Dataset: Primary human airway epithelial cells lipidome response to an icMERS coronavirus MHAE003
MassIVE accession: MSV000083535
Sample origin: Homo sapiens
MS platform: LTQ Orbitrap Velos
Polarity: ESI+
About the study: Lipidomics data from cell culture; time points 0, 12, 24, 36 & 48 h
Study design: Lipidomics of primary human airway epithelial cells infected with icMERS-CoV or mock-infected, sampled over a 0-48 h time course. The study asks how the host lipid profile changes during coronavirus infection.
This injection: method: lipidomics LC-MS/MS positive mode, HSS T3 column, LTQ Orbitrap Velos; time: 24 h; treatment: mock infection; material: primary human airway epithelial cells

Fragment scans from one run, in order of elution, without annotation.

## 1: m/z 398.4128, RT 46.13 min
M/Z: 342.3874; 341.4158
I: 100; 22

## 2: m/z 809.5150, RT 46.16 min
M/Z: 797.7943; 792.7664; 791.7941; 777.8583; 775.7670; 765.8706; 751.8789; 750.8170; 749.7200; 735.6650; 724.7357; 722.7316; 716.1379; 711.7401; 697.7181; 668.7399; 629.6918; 626.6349; 624.7803; 624.1316; 611.7089; 604.6774; 600.7617; 572.6387; 565.5981; 499.7509; 497.5381; 484.7319; 483.6718; 479.3874; 412.2394; 363.4423; 311.1772; 227.2088; 185.1754; 184.1787
I: 9; 30; 100; 9; 14; 7; 26; 58; 14; 11; 7; 9; 7; 8; 11; 64; 7; 8; 26; 10; 9; 9; 11; 13; 8; 13; 10; 8; 7; 9; 7; 7; 28; 11; 13; 35

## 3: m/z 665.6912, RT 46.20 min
M/Z: 648.6960; 647.6776; 633.7701; 630.7172; 610.8112; 609.5814; 608.6329; 607.5629; 605.7637; 553.5375; 552.6487; 541.5859; 341.2635
I: 16; 48; 7; 13; 4; 100; 28; 16; 9; 15; 6; 6; 21

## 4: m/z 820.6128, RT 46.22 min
M/Z: 803.8372; 802.9994; 515.6091; 487.4793; 482.4187; 481.4154
I: 100; 16; 8; 7; 9; 7

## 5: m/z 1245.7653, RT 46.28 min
M/Z: 1230.6609; 1229.1121; 1228.0509; 1219.7274; 1197.0078; 1195.0925; 1164.0682; 1134.3997; 1132.1772; 1116.2009; 1104.1218; 1088.1674; 1048.2201; 1043.1316; 1025.0670; 1021.1810; 992.6519; 973.9271; 953.1063; 924.0120; 909.0093; 880.9069; 863.3016; 856.7944; 847.9886; 817.5798; 783.8730; 782.8710; 714.0530; 699.7701; 673.9443; 430.3392; 413.4535; 342.4052; 336.1516; 282.3218
I: 45; 4; 26; 5; 24; 20; 12; 14; 56; 100; 67; 19; 8; 41; 26; 5; 5; 16; 36; 7; 31; 23; 12; 25; 6; 12; 6; 9; 9; 28; 16; 20; 6; 8; 7; 9

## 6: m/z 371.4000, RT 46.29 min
M/Z: 329.0074; 310.9970; 268.9498; 195.0361; 116.9680
I: 5; 5; 7; 100; 22

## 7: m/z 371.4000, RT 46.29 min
M/Z: 356.0582; 355.2421; 354.4029; 353.3351; 330.1436; 329.1720; 327.7127; 314.6922; 311.3726; 295.1288; 287.3123; 269.2640; 259.2478; 227.2661; 203.1665; 195.1768; 147.1634; 100.0972
I: 6; 100; 15; 55; 6; 93; 8; 7; 11; 8; 7; 7; 26; 7; 11; 15; 12; 4

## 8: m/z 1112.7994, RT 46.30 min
M/Z: 283.2635; 255.2320; 227.2008
I: 100; 27; 92

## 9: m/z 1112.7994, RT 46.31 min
M/Z: 1096.0702; 1095.4443; 1094.2689; 869.9062; 857.9213; 841.9738; 813.8871; 719.8652; 675.7225; 631.6080; 587.6668; 543.6409; 531.5676; 515.5673; 487.5435; 437.4638; 381.4004; 359.3161; 327.3923; 287.1513; 284.8359; 271.2922; 255.3157; 227.2235
I: 100; 19; 7; 7; 4; 4; 9; 4; 4; 7; 4; 5; 9; 7; 5; 4; 5; 8; 9; 6; 6; 7; 89; 99

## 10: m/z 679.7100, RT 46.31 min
M/Z: 340.3559; 187.0811; 186.0778; 185.0771; 184.0734
I: 7; 14; 51; 45; 100

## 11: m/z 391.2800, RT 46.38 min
M/Z: 280.0085; 279.2715; 261.2270; 149.0868
I: 10; 87; 19; 100

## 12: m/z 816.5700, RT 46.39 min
M/Z: 799.7457; 798.7517; 782.8696; 780.8298; 773.5358; 758.7582; 756.7906; 704.8953; 697.7330; 695.9645; 692.1573; 675.7358; 657.7705; 654.7404; 635.0256; 631.7729; 549.6100; 547.5573; 476.7501; 474.6602; 463.3741; 461.4852; 264.2992; 184.1468
I: 29; 92; 26; 13; 5; 6; 4; 9; 7; 4; 5; 11; 5; 4; 6; 100; 4; 5; 12; 51; 19; 19; 44; 27

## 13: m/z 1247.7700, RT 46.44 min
M/Z: 1221.6655; 1207.1154; 1191.9165; 1189.8768; 1188.4010; 1185.9764; 1167.2039; 1136.2264; 1109.1665; 1105.9021; 1045.1245; 1022.5797; 971.8556; 966.0686; 934.8033; 920.7600; 883.9835; 882.9570; 851.4729; 843.0016; 765.6031; 720.7108; 718.9115; 710.7121; 683.8947; 681.3156; 668.6512; 571.5809; 557.7205; 553.5463; 540.5668; 506.6590; 374.2727; 362.3665; 361.3573; 343.4146
I: 24; 100; 35; 29; 21; 35; 29; 38; 26; 25; 81; 15; 36; 31; 31; 22; 67; 91; 20; 15; 70; 28; 25; 28; 28; 17; 33; 23; 27; 17; 15; 18; 15; 24; 71; 53

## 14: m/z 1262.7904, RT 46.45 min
M/Z: 1247.3810; 1245.4327; 1228.1401; 1227.2115; 1208.3658; 1192.8488; 1178.0966; 1152.0415; 1151.2068; 1150.5164; 1133.2322; 1109.3561; 1031.5994; 1021.0059; 1001.8645; 973.9689; 952.8551; 951.0897; 937.7216; 898.8528; 896.6488; 874.8286; 847.0851; 796.5931; 726.5733; 698.9562; 688.7234; 682.3455; 670.6286; 661.7529; 587.5005; 543.3153; 533.1169; 531.2825; 401.3010; 395.6859
I: 54; 83; 48; 23; 15; 14; 35; 14; 77; 40; 30; 45; 35; 16; 14; 28; 59; 34; 45; 36; 19; 54; 19; 100; 20; 43; 60; 21; 53; 59; 31; 16; 15; 72; 24; 23

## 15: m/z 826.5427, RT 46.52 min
M/Z: 808.7980; 792.9995; 790.8710; 780.0955; 768.8085; 767.8743; 752.4945; 750.5331; 714.8540; 685.8075; 560.5199; 184.1929
I: 100; 16; 8; 5; 8; 5; 5; 5; 4; 7; 7; 73

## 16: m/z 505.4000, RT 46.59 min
M/Z: 487.5837; 477.4901; 469.6746; 460.5462; 449.3988; 448.4317
I: 94; 4; 10; 5; 100; 26

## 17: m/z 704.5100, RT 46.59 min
M/Z: 186.0776; 185.0769; 184.0734
I: 11; 24; 100

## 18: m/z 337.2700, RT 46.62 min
M/Z: 207.2665; 173.1978; 171.1746; 163.1771; 161.1716; 153.1909; 129.1135; 127.1284; 125.1476; 111.1424; 109.1030
I: 24; 12; 8; 29; 30; 11; 11; 19; 33; 56; 100

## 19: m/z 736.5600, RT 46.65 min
M/Z: 551.4958; 550.4984; 343.3498; 186.0784; 185.0774; 184.0734; 121.1007; 109.1013; 95.0855
I: 25; 5; 4; 7; 12; 100; 4; 5; 6

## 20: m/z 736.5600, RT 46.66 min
M/Z: 719.7883; 718.8093; 678.7948; 551.7230; 550.7235; 549.6945; 390.4436
I: 4; 10; 15; 100; 22; 16; 7

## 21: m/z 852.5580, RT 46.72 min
M/Z: 834.9224; 821.0222; 818.1338; 817.0671; 806.9524; 801.8666; 799.8611; 794.0048; 777.0536; 751.8275; 749.8110; 740.8757; 738.8047; 737.8057; 723.8859; 722.7324; 721.9686; 697.9921; 689.8907; 683.0265; 675.6715; 674.8650; 673.7366; 667.8802; 641.6105; 621.5408; 596.6830; 590.8007; 547.8167; 514.6845; 483.4872; 473.4554; 406.8314; 385.6972; 368.8690; 215.0809
I: 100; 19; 8; 27; 11; 12; 9; 21; 15; 28; 9; 9; 10; 20; 21; 31; 20; 31; 29; 19; 9; 11; 11; 29; 10; 11; 21; 15; 15; 14; 10; 8; 9; 18; 9; 10

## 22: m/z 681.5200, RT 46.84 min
M/Z: 186.0778; 185.0772; 184.0736; 125.0000
I: 34; 39; 100; 6

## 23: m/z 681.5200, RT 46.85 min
M/Z: 663.8383; 186.1867; 185.2007; 184.2188
I: 4; 31; 40; 100

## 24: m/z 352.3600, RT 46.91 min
M/Z: 317.3042; 297.2375; 293.3532; 255.1508; 241.2961; 193.2386; 156.1792; 149.1804; 142.1274; 138.9040; 123.1349
I: 12; 20; 13; 15; 14; 21; 100; 12; 83; 29; 29

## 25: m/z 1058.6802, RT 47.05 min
M/Z: 1042.0724; 1041.0906; 939.6409; 938.5847; 904.6526; 896.9062; 896.1498; 895.0504; 878.8927; 871.6641; 734.8724; 734.2227; 689.7000; 687.9501; 572.6719; 554.7906; 505.7730; 499.8182; 309.3452
I: 17; 19; 5; 5; 4; 41; 9; 4; 6; 6; 18; 8; 6; 4; 100; 23; 5; 5; 19

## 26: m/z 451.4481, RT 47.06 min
M/Z: 434.5045; 432.5111; 395.4146; 323.3820; 309.3853; 233.2704; 191.2263; 179.2103; 167.1886; 153.1645; 151.1859; 137.1837; 111.1374; 109.1306
I: 85; 29; 100; 25; 23; 14; 14; 25; 11; 33; 62; 25; 25; 38

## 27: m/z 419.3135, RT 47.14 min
M/Z: 364.0255; 363.3254; 321.3884; 307.3498; 293.3587; 275.2444; 274.2019; 149.0214; 127.1415; 125.0270; 109.1466
I: 12; 100; 6; 6; 33; 90; 7; 17; 51; 4; 6

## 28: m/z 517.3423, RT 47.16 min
M/Z: 499.5858; 498.6658; 476.0639; 475.3892; 461.4247; 460.6913; 419.3835; 405.4025; 395.4603; 384.4677; 247.1532
I: 39; 8; 4; 100; 55; 4; 13; 9; 5; 5; 7

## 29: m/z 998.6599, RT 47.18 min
M/Z: 981.9464; 980.9719; 836.8308; 674.7235; 512.6627; 494.7368
I: 4; 10; 43; 33; 100; 31

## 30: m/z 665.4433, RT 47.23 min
M/Z: 648.7104; 647.7241; 646.8427; 630.7470; 629.7580; 609.5380; 608.6580; 607.6178; 606.8860; 553.5522; 552.4600; 535.7619; 347.4108
I: 5; 24; 11; 6; 5; 100; 31; 42; 4; 7; 8; 4; 5

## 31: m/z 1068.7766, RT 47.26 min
M/Z: 1052.0261; 1051.2014; 825.8479; 587.7147; 543.6094; 531.4647; 487.5648; 415.4929; 284.1724; 227.8757; 227.2411
I: 46; 9; 4; 6; 5; 4; 8; 8; 12; 16; 100

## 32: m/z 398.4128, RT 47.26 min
M/Z: 382.0324; 381.4311; 378.6581; 369.1388; 367.8351; 353.4232; 341.3885; 339.3566; 179.2305; 128.1593
I: 12; 100; 9; 13; 6; 12; 6; 5; 6; 7

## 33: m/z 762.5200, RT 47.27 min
M/Z: 762.5122; 211.0366; 185.0772; 184.0735; 155.0104
I: 26; 6; 11; 100; 10

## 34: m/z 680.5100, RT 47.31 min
M/Z: 186.0779; 185.0771; 184.0736
I: 13; 27; 100

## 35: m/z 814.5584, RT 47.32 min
M/Z: 803.4719; 798.0208; 796.7930; 782.8179; 780.8383; 779.8666; 778.8812; 771.9862; 768.6968; 756.8396; 755.9601; 740.8553; 727.8153; 719.8596; 709.8235; 702.8340; 695.9802; 673.7279; 662.6993; 660.8609; 657.3441; 630.8300; 629.8197; 600.7919; 599.6385; 597.7584; 562.6072; 559.6141; 558.5236; 545.6350; 504.5279; 501.7990; 478.3736; 476.3264; 275.2441; 184.1519
I: 13; 20; 72; 10; 9; 7; 9; 5; 4; 16; 17; 7; 5; 6; 5; 12; 4; 7; 6; 8; 5; 8; 100; 11; 4; 6; 7; 5; 11; 7; 7; 10; 7; 10; 7; 81

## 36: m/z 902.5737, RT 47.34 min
M/Z: 854.1073; 817.4973; 597.2981; 541.5244; 506.8926; 319.1537; 315.1319; 308.9730; 289.7960; 288.2804; 255.2325; 253.1816; 228.2047; 227.2006; 193.8826; 184.0736; 183.9232; 158.1715; 150.1963; 133.0853
I: 7; 14; 7; 8; 7; 6; 8; 9; 6; 5; 12; 7; 14; 100; 7; 30; 6; 6; 5; 12

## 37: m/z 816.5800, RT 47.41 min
M/Z: 799.8590; 798.9098; 798.0405; 782.8843; 780.7968; 758.7992; 740.7720; 729.6238; 704.8868; 632.7687; 631.7454; 599.7985; 575.7484; 562.4355; 534.1857; 461.4668; 210.2085; 184.0755
I: 13; 74; 5; 28; 11; 7; 5; 5; 4; 4; 79; 7; 5; 5; 8; 4; 100; 13

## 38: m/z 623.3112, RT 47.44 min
M/Z: 606.4622; 605.8024; 604.7387; 567.5370; 322.1143; 267.3032
I: 100; 26; 11; 13; 33; 54

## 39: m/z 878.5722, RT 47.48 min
M/Z: 862.8613; 861.8585; 860.8306; 854.1915; 846.8149; 844.7496; 842.8114; 820.9506; 819.6653; 818.8232; 818.0181; 817.2838; 802.8339; 793.6406; 791.2482; 784.9268; 773.1190; 766.8812; 765.7640; 726.0366; 719.7841; 702.8660; 693.8303; 690.6560; 674.6888; 623.2567; 618.8571; 615.6904; 599.6025; 566.5773; 495.3979; 469.4222; 287.1401; 272.2995; 210.2637; 184.0588
I: 7; 35; 91; 5; 9; 9; 8; 13; 8; 12; 8; 7; 10; 7; 5; 10; 7; 17; 5; 5; 7; 8; 9; 6; 5; 9; 5; 9; 8; 6; 5; 5; 100; 6; 5; 5

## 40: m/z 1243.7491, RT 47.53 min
M/Z: 1228.1866; 1227.3534; 1226.1472; 1214.2687; 1212.0872; 1186.2290; 1163.2170; 1162.1589; 1158.2977; 1105.1560; 1098.1340; 1096.1721; 1083.3163; 1058.9117; 1058.2030; 1042.0270; 1041.0411; 1020.2957; 961.6992; 956.4573; 953.0901; 928.9635; 902.8654; 891.1210; 887.7982; 879.9097; 873.9734; 823.1122; 811.7052; 802.6295; 626.3917; 577.9180; 545.5011; 337.0145
I: 4; 10; 100; 6; 11; 9; 7; 7; 6; 4; 6; 4; 7; 8; 9; 5; 17; 5; 6; 6; 31; 9; 10; 11; 7; 13; 7; 6; 8; 8; 6; 5; 5; 7
